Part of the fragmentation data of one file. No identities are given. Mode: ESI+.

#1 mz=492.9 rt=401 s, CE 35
#Product m/z | Abundance
307.0 | 100
364.4 | 41
365.2 | 79
428.4 | 32
448.9 | 55
474.3 | 82
475.1 | 38
483.4 | 25
484.4 | 31
492.6 | 27

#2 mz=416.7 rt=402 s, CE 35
#Product m/z | Abundance
175.0 | 100
202.1 | 26
216.1 | 37
231.0 | 15
254.2 | 26
289.0 | 12
353.7 | 16
398.4 | 25
399.3 | 32
416.7 | 11

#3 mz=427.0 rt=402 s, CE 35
#Product m/z | Abundance
214.9 | 100
232.8 | 28
240.9 | 23
241.9 | 24
297.0 | 27
299.0 | 74
307.1 | 22
345.0 | 98
358.9 | 26
409.0 | 33

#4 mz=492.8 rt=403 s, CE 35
#Product m/z | Abundance
307.0 | 91
364.0 | 100
365.0 | 45
419.0 | 28
429.3 | 22
448.0 | 25
474.3 | 74
475.2 | 35
484.3 | 25
493.0 | 38

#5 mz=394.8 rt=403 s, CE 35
#Product m/z | Abundance
304.0 | 38
330.5 | 35
335.1 | 59
336.1 | 45
350.8 | 55
366.9 | 34
377.0 | 100
385.3 | 98
386.7 | 36
394.9 | 92

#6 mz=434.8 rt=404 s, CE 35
#Product m/z | Abundance
307.0 | 100
326.4 | 2
378.7 | 3
390.6 | 2
416.8 | 2
434.6 | 2

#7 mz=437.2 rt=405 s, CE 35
#Product m/z | Abundance
309.0 | 17
310.0 | 3
345.0 | 100
362.2 | 3
362.9 | 2
379.0 | 2
392.0 | 11
408.6 | 3
409.8 | 3
428.2 | 4

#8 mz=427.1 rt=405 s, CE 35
#Product m/z | Abundance
214.9 | 74
232.6 | 27
241.8 | 27
297.0 | 20
299.0 | 70
300.0 | 26
309.2 | 19
345.0 | 100
359.0 | 22
408.6 | 19

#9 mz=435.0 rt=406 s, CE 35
#Product m/z | Abundance
307.0 | 100
308.0 | 3
308.9 | 2
378.8 | 4
417.0 | 3

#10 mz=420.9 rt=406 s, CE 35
#Product m/z | Abundance
307.1 | 66
331.0 | 100
345.9 | 41
346.9 | 25
364.9 | 24
392.7 | 44
402.0 | 53
403.1 | 58
412.0 | 33
420.9 | 25

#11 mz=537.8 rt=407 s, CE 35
#Product m/z | Abundance
282.1 | 32
298.8 | 40
299.8 | 31
351.8 | 36
409.0 | 57
409.9 | 36
463.1 | 27
519.4 | 75
520.0 | 100
528.7 | 36

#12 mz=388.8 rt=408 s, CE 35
#Product m/z | Abundance
260.9 | 22
315.0 | 39
329.0 | 100
330.8 | 22
332.8 | 26
345.9 | 25
360.9 | 27
370.0 | 42
379.1 | 25
388.9 | 41

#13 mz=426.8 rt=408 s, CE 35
#Product m/z | Abundance
214.8 | 39
232.5 | 12
240.8 | 100
258.8 | 11
296.7 | 13
297.9 | 25
298.9 | 32
345.1 | 35
405.9 | 10
409.0 | 12

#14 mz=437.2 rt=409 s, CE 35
#Product m/z | Abundance
294.1 | 4
309.1 | 17
344.9 | 100
392.1 | 6
408.6 | 2
409.9 | 3
419.0 | 2
420.0 | 2
428.0 | 4
429.0 | 2

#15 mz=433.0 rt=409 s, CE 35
#Product m/z | Abundance
305.1 | 37
320.9 | 38
322.9 | 41
359.1 | 43
369.0 | 39
373.3 | 32
389.7 | 100
414.8 | 81
423.6 | 47
432.8 | 52

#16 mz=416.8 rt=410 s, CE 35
#Product m/z | Abundance
174.9 | 100
202.0 | 24
216.1 | 44
230.9 | 13
232.0 | 13
254.2 | 32
363.3 | 14
398.1 | 25
399.2 | 38
416.9 | 17

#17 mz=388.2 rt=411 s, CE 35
#Product m/z | Abundance
257.9 | 68
259.8 | 49
260.9 | 49
314.1 | 50
332.9 | 68
342.9 | 62
343.9 | 63
360.9 | 81
369.7 | 100
387.8 | 88

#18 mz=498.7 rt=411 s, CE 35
#Product m/z | Abundance
370.1 | 13
371.0 | 27
371.9 | 12
388.7 | 17
424.1 | 14
435.1 | 18
480.2 | 31
481.1 | 21
489.3 | 100
490.0 | 91

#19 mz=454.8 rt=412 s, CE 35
#Product m/z | Abundance
242.9 | 14
269.8 | 100
287.7 | 17
326.9 | 4
344.9 | 32
390.9 | 14
436.0 | 4
437.0 | 4
445.4 | 3
454.9 | 4

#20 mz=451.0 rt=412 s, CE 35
#Product m/z | Abundance
323.0 | 33
345.1 | 100
379.3 | 22
386.9 | 22
391.0 | 73
394.7 | 17
407.0 | 22
433.2 | 22
441.1 | 14
450.8 | 19

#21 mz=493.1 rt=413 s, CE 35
#Product m/z | Abundance
307.1 | 100
345.0 | 28
364.9 | 71
365.8 | 31
421.2 | 25
448.1 | 31
449.2 | 32
472.8 | 30
474.7 | 72
484.3 | 34

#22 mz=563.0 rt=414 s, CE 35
#Product m/z | Abundance
435.2 | 5
435.9 | 3
480.3 | 2
489.3 | 3
490.0 | 4
498.4 | 3
544.8 | 12
545.7 | 4
553.8 | 100
554.7 | 10

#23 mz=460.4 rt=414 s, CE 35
#Product m/z | Abundance
310.9 | 59
346.1 | 100
386.0 | 82
393.0 | 62
415.2 | 85
433.0 | 63
441.9 | 79
443.0 | 87
450.5 | 78
460.8 | 71

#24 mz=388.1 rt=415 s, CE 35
#Product m/z | Abundance
243.1 | 60
257.8 | 73
320.0 | 64
329.8 | 64
332.6 | 69
343.9 | 71
360.0 | 59
369.9 | 93
376.3 | 84
387.7 | 100

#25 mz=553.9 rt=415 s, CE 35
#Product m/z | Abundance
340.3 | 8
404.2 | 9
413.4 | 21
425.9 | 7
440.2 | 8
471.4 | 16
489.9 | 13
535.2 | 11
536.2 | 25
544.9 | 100

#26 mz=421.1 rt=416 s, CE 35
#Product m/z | Abundance
209.9 | 28
307.1 | 92
329.0 | 20
331.0 | 100
347.0 | 33
348.8 | 17
392.8 | 44
402.9 | 37
404.1 | 21
412.1 | 24

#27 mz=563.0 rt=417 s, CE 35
#Product m/z | Abundance
435.1 | 7
436.0 | 4
448.8 | 2
490.0 | 2
498.4 | 4
544.8 | 14
545.7 | 4
553.8 | 100
554.6 | 17

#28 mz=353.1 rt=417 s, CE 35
#Product m/z | Abundance
224.8 | 63
226.0 | 28
226.9 | 50
244.8 | 30
288.9 | 100
296.8 | 72
309.0 | 36
314.9 | 86
335.0 | 29
352.7 | 38

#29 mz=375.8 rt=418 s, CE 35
#Product m/z | Abundance
223.9 | 32
240.0 | 12
249.1 | 16
270.1 | 18
307.0 | 96
308.2 | 15
310.9 | 100
312.0 | 16
315.1 | 11
328.5 | 15

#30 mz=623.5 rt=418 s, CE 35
#Product m/z | Abundance
307.0 | 15
332.3 | 16
344.2 | 32
350.2 | 11
431.3 | 18
435.0 | 26
495.1 | 31
605.0 | 11
605.8 | 85
606.4 | 100

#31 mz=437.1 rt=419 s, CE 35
#Product m/z | Abundance
294.3 | 2
309.1 | 20
321.1 | 2
345.0 | 100
373.4 | 2
419.3 | 3
425.6 | 4
437.3 | 5

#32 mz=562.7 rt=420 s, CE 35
#Product m/z | Abundance
413.1 | 2
435.0 | 6
480.4 | 2
490.1 | 2
498.3 | 3
544.2 | 7
545.0 | 10
553.2 | 10
553.8 | 100
554.7 | 9

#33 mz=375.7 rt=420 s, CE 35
#Product m/z | Abundance
224.0 | 25
249.0 | 18
269.8 | 22
301.0 | 36
307.0 | 100
310.9 | 90
315.0 | 16
358.0 | 20
363.5 | 18
369.5 | 17

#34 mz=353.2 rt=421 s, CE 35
#Product m/z | Abundance
224.7 | 63
225.9 | 33
226.9 | 50
244.8 | 50
262.9 | 26
289.1 | 83
296.8 | 100
309.2 | 45
315.0 | 75
352.8 | 37

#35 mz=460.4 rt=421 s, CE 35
#Product m/z | Abundance
332.9 | 54
346.0 | 86
386.9 | 52
393.0 | 80
396.1 | 67
416.5 | 51
432.8 | 51
442.1 | 100
443.1 | 78
450.9 | 81

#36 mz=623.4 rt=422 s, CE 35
#Product m/z | Abundance
263.0 | 11
307.0 | 15
332.2 | 16
344.3 | 36
403.2 | 14
431.1 | 18
434.9 | 28
495.2 | 30
605.7 | 92
606.4 | 100

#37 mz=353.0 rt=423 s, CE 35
#Product m/z | Abundance
224.9 | 82
227.0 | 34
242.9 | 43
243.8 | 35
244.8 | 48
282.3 | 37
289.0 | 100
296.8 | 91
309.0 | 41
314.9 | 99

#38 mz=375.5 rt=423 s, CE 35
#Product m/z | Abundance
224.0 | 28
240.0 | 12
248.9 | 13
270.0 | 17
300.9 | 14
307.0 | 100
311.1 | 86
328.7 | 12
329.9 | 18
346.8 | 15

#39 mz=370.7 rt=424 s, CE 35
#Product m/z | Abundance
242.9 | 100
260.7 | 25
307.0 | 71
310.9 | 26
314.9 | 13
326.1 | 16
352.0 | 15
353.0 | 18
364.1 | 21
370.8 | 16

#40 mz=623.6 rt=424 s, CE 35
#Product m/z | Abundance
263.2 | 13
307.0 | 14
332.2 | 14
344.2 | 29
403.1 | 10
431.1 | 17
434.9 | 22
495.1 | 29
605.7 | 85
606.5 | 100

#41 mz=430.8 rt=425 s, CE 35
#Product m/z | Abundance
303.1 | 100
316.2 | 34
321.0 | 28
342.1 | 32
356.1 | 40
359.8 | 43
360.7 | 28
412.2 | 32
413.1 | 33
430.8 | 52

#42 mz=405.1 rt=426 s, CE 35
#Product m/z | Abundance
288.9 | 52
330.8 | 22
344.9 | 100
348.9 | 25
351.8 | 19
376.9 | 33
386.7 | 91
388.0 | 39
395.5 | 33
396.5 | 35

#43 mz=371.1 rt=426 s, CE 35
#Product m/z | Abundance
242.9 | 100
260.8 | 22
296.8 | 15
311.0 | 21
314.9 | 18
342.8 | 11
353.1 | 22
354.1 | 11
361.9 | 12
370.9 | 11

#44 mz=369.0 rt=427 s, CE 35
#Product m/z | Abundance
242.9 | 45
295.2 | 28
310.8 | 45
311.8 | 36
312.9 | 66
325.1 | 43
331.0 | 28
351.0 | 62
351.8 | 56
369.0 | 100

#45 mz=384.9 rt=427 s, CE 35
#Product m/z | Abundance
257.0 | 100
257.9 | 45
310.9 | 34
325.0 | 39
329.0 | 36
340.2 | 44
341.0 | 37
367.0 | 64
375.1 | 33
385.2 | 33

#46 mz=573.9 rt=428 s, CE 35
#Product m/z | Abundance
445.2 | 4
463.9 | 4
500.2 | 25
501.0 | 6
509.3 | 15
510.1 | 4
555.6 | 16
556.4 | 8
564.6 | 100
565.6 | 13

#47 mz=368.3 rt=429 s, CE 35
#Product m/z | Abundance
183.0 | 45
200.9 | 51
218.8 | 42
240.7 | 100
258.6 | 38
310.9 | 58
312.0 | 31
351.1 | 34
351.9 | 53
358.8 | 38

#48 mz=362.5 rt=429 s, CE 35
#Product m/z | Abundance
214.8 | 54
234.0 | 54
242.9 | 77
288.0 | 67
317.1 | 58
318.0 | 100
318.9 | 54
334.8 | 66
345.0 | 91
353.2 | 79

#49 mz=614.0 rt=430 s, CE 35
#Product m/z | Abundance
356.0 | 21
357.1 | 30
358.1 | 23
485.6 | 44
486.4 | 100
543.6 | 31
551.7 | 48
595.7 | 17
604.3 | 35
605.0 | 34

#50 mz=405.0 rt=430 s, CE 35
#Product m/z | Abundance
289.0 | 37
331.2 | 33
332.8 | 24
345.1 | 100
348.9 | 27
361.0 | 24
380.4 | 27
386.0 | 42
387.1 | 54
395.6 | 29

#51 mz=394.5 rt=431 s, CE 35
#Product m/z | Abundance
304.0 | 97
321.0 | 53
349.9 | 59
350.9 | 76
366.8 | 51
368.1 | 54
376.1 | 58
377.0 | 73
386.0 | 71
394.9 | 100

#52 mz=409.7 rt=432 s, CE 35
#Product m/z | Abundance
128.9 | 3
147.0 | 8
276.2 | 6
294.3 | 100
346.2 | 2
351.9 | 5
391.2 | 13
392.3 | 15
400.1 | 3

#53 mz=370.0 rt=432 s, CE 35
#Product m/z | Abundance
242.9 | 43
260.2 | 10
260.8 | 11
307.0 | 100
314.9 | 11
325.0 | 18
351.9 | 80
360.9 | 17
363.4 | 67
369.8 | 18

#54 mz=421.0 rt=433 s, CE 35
#Product m/z | Abundance
209.9 | 35
307.2 | 93
329.2 | 21
331.0 | 100
346.8 | 28
392.7 | 39
402.5 | 26
403.2 | 36
411.8 | 43
420.7 | 23

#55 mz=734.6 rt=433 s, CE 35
#Product m/z | Abundance
258.0 | 51
387.2 | 100
482.3 | 33
500.3 | 55
581.2 | 29
599.4 | 52
600.4 | 27
714.7 | 57
716.5 | 45
722.2 | 29

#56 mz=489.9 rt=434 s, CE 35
#Product m/z | Abundance
349.2 | 53
362.8 | 47
417.7 | 34
433.8 | 40
445.0 | 25
445.9 | 40
461.7 | 35
471.3 | 43
472.1 | 57
480.5 | 100

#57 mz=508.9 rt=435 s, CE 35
#Product m/z | Abundance
345.0 | 39
381.2 | 39
434.1 | 20
444.7 | 41
464.4 | 21
490.4 | 22
491.2 | 42
499.7 | 100
500.5 | 21
508.7 | 20

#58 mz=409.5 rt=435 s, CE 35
#Product m/z | Abundance
128.9 | 5
147.0 | 8
276.1 | 7
294.2 | 100
351.9 | 19
353.0 | 5
364.9 | 6
368.0 | 5
391.1 | 14
392.3 | 16

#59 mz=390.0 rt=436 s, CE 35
#Product m/z | Abundance
242.9 | 45
326.0 | 52
329.9 | 54
345.1 | 42
347.2 | 47
366.9 | 48
371.3 | 85
372.0 | 100
381.0 | 54
389.9 | 66

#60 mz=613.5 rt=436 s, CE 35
#Product m/z | Abundance
356.1 | 43
357.0 | 50
358.2 | 47
428.0 | 42
485.3 | 72
551.5 | 100
595.1 | 43
596.1 | 50
604.1 | 76
605.1 | 38
